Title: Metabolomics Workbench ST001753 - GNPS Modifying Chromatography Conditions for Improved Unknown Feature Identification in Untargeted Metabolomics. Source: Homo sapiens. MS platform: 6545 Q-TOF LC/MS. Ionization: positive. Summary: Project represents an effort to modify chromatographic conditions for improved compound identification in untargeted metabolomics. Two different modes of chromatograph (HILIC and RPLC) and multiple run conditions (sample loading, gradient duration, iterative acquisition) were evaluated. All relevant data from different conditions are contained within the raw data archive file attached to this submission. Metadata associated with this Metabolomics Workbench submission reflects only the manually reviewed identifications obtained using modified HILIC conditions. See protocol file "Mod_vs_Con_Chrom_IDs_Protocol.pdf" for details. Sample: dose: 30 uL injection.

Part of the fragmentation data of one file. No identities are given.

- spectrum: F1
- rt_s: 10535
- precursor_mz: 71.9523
No.	m/e	norm. int.
1	42.0341	100
2	43.0179	36
3	55.9341	76
4	55.9626	2
5	57.0581	44
6	57.4126	4
7	70.0654	20
8	71.9519	84
//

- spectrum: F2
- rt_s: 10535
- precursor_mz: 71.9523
No.	m/e	norm. int.
1	41.0393	16
2	42.0348	17
3	44.0505	25
4	55.0547	65
5	55.0914	2
6	55.9342	44
7	56.0493	53
8	57.0573	40
9	71.9520	100
//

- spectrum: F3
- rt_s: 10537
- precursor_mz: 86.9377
No.	m/e	norm. int.
1	44.9917	10
2	53.9393	31
3	55.9364	10
4	57.0573	33
5	58.0630	24
6	69.9338	100
7	70.9419	41
//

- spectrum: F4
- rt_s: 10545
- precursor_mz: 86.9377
No.	m/e	norm. int.
1	42.9666	6
2	55.9341	45
3	58.0643	37
4	58.9323	31
5	68.9811	13
6	69.9345	75
7	70.0044	3
8	70.9419	100
9	70.9650	3
//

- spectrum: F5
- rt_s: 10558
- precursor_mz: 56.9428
No.	m/e	norm. int.
1	44.9986	6
2	56.9423	100
//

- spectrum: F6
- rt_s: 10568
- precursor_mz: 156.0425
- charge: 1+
No.	m/e	norm. int.
1	52.9418	15
2	56.9421	100
3	78.9493	11
4	86.9463	48
5	93.9770	41
6	96.9404	58
7	97.9294	36
8	114.9473	88
//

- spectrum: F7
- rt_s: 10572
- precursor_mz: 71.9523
No.	m/e	norm. int.
1	42.0345	15
2	53.0372	14
3	55.0545	66
4	55.9342	49
5	55.9571	13
6	56.0493	98
7	56.0795	3
8	57.0573	34
9	70.0630	11
10	71.9525	100
//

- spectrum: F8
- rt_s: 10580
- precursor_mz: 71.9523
No.	m/e	norm. int.
1	42.0342	33
2	44.0492	2
3	55.0543	9
4	55.9353	22
5	55.9569	43
6	56.0495	38
7	56.4182	1
8	57.0566	55
9	70.0659	24
10	70.1062	1
11	71.9516	100
//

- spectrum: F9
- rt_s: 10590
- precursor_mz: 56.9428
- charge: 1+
No.	m/e	norm. int.
1	42.0331	7
2	56.9420	100
//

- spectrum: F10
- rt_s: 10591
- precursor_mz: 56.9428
No.	m/e	norm. int.
1	55.9347	100
2	56.9422	28
3	56.9648	29
4	57.0555	4
//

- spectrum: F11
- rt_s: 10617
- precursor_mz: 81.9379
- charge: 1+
No.	m/e	norm. int.
1	41.4439	8
2	53.0377	72
3	55.9340	100
//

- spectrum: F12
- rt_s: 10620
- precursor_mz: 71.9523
No.	m/e	norm. int.
1	40.1273	7
2	42.0336	51
3	43.0560	10
4	44.0495	6
5	55.0541	22
6	55.9345	35
7	56.0504	24
8	57.0572	72
9	57.0837	3
10	57.2389	4
11	59.1138	3
12	70.0631	17
13	71.9512	100
//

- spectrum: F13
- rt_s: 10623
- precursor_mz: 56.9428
No.	m/e	norm. int.
1	55.9348	100
2	56.0497	4
3	56.9420	32
4	56.9646	12
5	57.0575	1
//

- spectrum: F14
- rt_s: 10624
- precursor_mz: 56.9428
No.	m/e	norm. int.
1	42.0335	12
2	54.0345	4
3	56.9418	100
//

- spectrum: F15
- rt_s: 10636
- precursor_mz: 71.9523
No.	m/e	norm. int.
1	42.0333	5
2	44.0498	9
3	53.0397	36
4	55.0534	21
5	55.9337	7
6	55.9568	24
7	56.0492	26
8	56.1289	3
9	57.0574	100
10	71.9527	96
//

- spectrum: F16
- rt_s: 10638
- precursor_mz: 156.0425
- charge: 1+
No.	m/e	norm. int.
1	52.9394	95
2	52.9700	3
3	56.9420	53
4	70.9412	23
5	83.9282	46
6	86.9451	37
7	88.9254	43
8	96.0436	100
9	96.9377	18
10	109.9587	40
11	123.8911	13
12	138.0914	90
13	138.1338	4
//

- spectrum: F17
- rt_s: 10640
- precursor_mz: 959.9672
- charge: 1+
No.	m/e	norm. int.
1	959.9662	100
2	960.0933	5
3	960.4496	3
//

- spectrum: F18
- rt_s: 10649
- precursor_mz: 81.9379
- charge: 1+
No.	m/e	norm. int.
1	42.0343	100
2	49.9878	54
//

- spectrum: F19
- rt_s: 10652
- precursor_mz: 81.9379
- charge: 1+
No.	m/e	norm. int.
1	40.9885	12
2	55.0541	75
3	55.9321	16
4	67.0482	13
5	79.9438	100
//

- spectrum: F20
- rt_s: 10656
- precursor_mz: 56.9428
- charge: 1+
No.	m/e	norm. int.
1	42.0350	7
2	56.9426	100
//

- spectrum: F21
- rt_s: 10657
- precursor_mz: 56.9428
No.	m/e	norm. int.
1	42.0340	4
2	56.9423	100
//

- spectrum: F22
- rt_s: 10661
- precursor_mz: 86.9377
No.	m/e	norm. int.
1	41.0397	5
2	44.0119	47
3	44.0502	30
4	56.9430	15
5	57.0558	12
6	57.9888	9
7	58.0655	17
8	58.9411	16
9	63.9274	3
10	69.9345	100
11	70.9417	28
//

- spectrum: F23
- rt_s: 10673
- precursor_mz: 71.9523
No.	m/e	norm. int.
1	42.0351	64
2	42.0597	2
3	44.0495	16
4	44.1833	7
5	55.0535	41
6	55.0789	2
7	55.9340	71
8	55.9579	40
9	56.0487	33
10	57.0569	37
11	57.0902	2
12	57.2416	6
13	71.9514	100
//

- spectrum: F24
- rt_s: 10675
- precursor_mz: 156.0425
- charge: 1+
No.	m/e	norm. int.
1	45.0348	100
2	45.0590	4
3	53.9386	51
4	56.9418	31
5	65.9441	60
6	66.9486	4
7	67.9341	38
8	92.9667	70
9	96.9370	67
10	98.9594	70
11	100.0057	47
12	109.9621	70
13	114.0914	82
//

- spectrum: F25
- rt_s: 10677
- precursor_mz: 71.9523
No.	m/e	norm. int.
1	42.0344	42
2	44.0491	15
3	55.0548	7
4	55.9355	82
5	55.9572	37
6	56.0504	12
7	57.0587	39
8	70.0653	18
9	71.9521	100
//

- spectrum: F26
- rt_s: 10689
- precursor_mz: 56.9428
No.	m/e	norm. int.
1	55.9347	100
2	56.0505	4
3	56.9427	30
4	56.9652	15
5	57.0343	2
//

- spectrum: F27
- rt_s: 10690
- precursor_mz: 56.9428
No.	m/e	norm. int.
1	55.9346	100
2	56.9421	18
3	56.9651	17
//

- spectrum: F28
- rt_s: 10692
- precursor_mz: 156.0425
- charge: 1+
No.	m/e	norm. int.
1	42.9854	46
2	51.9403	100
3	52.9395	64
4	70.0333	7
5	70.9565	54
6	72.9364	77
7	83.0731	4
8	83.9302	10
9	112.0536	36
10	123.8880	16
//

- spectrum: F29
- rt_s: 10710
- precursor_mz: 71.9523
No.	m/e	norm. int.
1	42.0337	43
2	44.0495	12
3	55.0547	26
4	55.9342	77
5	55.9575	5
6	56.0504	81
7	57.0566	18
8	57.1695	3
9	71.9513	100
//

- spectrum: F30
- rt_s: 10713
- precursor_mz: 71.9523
No.	m/e	norm. int.
1	42.0346	100
2	42.0618	3
3	43.9540	44
4	55.0537	57
5	56.0508	44
6	56.0793	3
7	57.0561	37
8	70.0656	12
9	71.9519	88
//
